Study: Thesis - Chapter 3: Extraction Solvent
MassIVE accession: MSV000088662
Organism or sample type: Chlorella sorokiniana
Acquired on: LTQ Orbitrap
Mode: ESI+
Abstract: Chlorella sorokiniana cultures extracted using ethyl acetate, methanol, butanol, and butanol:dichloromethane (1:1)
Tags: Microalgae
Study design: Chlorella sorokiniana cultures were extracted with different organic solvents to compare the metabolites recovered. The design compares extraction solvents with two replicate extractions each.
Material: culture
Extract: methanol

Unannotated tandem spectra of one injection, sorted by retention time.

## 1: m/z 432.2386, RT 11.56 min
m/z	I(rel)
138.861	5
149.023	11
150.049	5
162.144	5
163.887	5
165.897	6
181.901	5
190.835	5
205.041	17
205.050	29
205.137	6
227.004	5
233.987	5
249.874	7
252.305	7
254.808	5
261.996	5
281.102	13
284.069	19
335.011	5
352.089	5
352.287	5
352.311	5
364.973	5
369.173	6
370.395	6
387.180	100
408.905	5

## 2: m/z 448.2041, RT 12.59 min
m/z	I(rel)
136.913	2
158.116	2
167.918	3
184.836	2
191.222	3
204.969	5
205.043	3
205.053	17
205.071	3
205.138	3
211.112	3
213.272	2
234.768	3
258.062	3
274.242	4
279.158	5
284.070	9
334.893	2
388.800	3
389.465	4
403.146	100
408.213	3
413.959	3
418.481	3
424.201	3

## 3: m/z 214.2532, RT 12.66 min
m/z	I(rel)
61.929	5
61.952	3
68.973	5
87.019	4
112.118	5
138.100	5
146.902	4
167.848	4
170.190	5
205.036	7
205.039	6
205.051	30
205.067	8
214.253	100

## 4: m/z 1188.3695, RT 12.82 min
m/z	I(rel)
322.006	8
373.263	10
417.385	7
418.469	7
448.512	8
472.411	8
496.027	7
537.504	7
570.021	7
617.021	8
645.853	8
662.044	8
715.597	9
806.803	13
974.335	14
1009.151	11
1043.207	8
1085.569	11
1096.024	53
1128.761	17
1128.983	13
1133.290	13
1133.357	12
1135.197	7
1139.832	27
1141.992	8
1158.903	8
1163.457	100

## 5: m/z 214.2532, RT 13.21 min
m/z	I(rel)
73.094	5
95.071	5
113.146	5
177.911	6
205.047	14
205.056	33
205.075	10
205.142	7
214.253	100

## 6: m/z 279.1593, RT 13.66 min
m/z	I(rel)
80.935	7
87.879	6
106.850	7
118.114	6
147.130	8
149.023	100
163.860	8
189.010	7
205.044	8
205.055	59

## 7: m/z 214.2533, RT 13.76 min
m/z	I(rel)
53.899	4
62.896	4
62.972	5
86.046	5
91.896	4
99.882	4
148.168	5
155.061	5
160.975	4
164.814	6
177.783	5
194.178	5
204.967	6
205.052	32
214.253	100

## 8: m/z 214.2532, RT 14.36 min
m/z	I(rel)
61.019	5
71.017	6
80.073	6
92.917	6
113.925	5
125.953	5
144.917	6
145.115	6
154.174	5
168.817	5
181.203	7
204.966	6
205.050	40
205.136	9
214.253	100

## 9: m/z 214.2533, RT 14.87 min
m/z	I(rel)
66.965	5
71.099	5
79.020	5
90.993	5
97.875	5
104.023	5
108.843	5
110.055	5
123.896	5
173.887	5
182.839	5
205.035	7
205.049	43
214.253	100

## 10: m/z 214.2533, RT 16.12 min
m/z	I(rel)
92.965	5
113.907	5
129.892	5
153.966	6
188.025	5
200.110	6
205.052	39
207.017	6
214.253	100

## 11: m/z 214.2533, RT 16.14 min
m/z	I(rel)
54.942	4
65.972	5
173.175	5
174.061	5
204.965	7
204.983	5
205.043	16
205.051	31
205.073	8
205.136	7
205.148	6
214.253	100

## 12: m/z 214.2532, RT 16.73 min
m/z	I(rel)
58.976	6
66.994	5
68.958	6
90.927	6
113.848	6
142.014	6
178.883	7
186.967	5
205.050	36
205.135	8
214.253	100
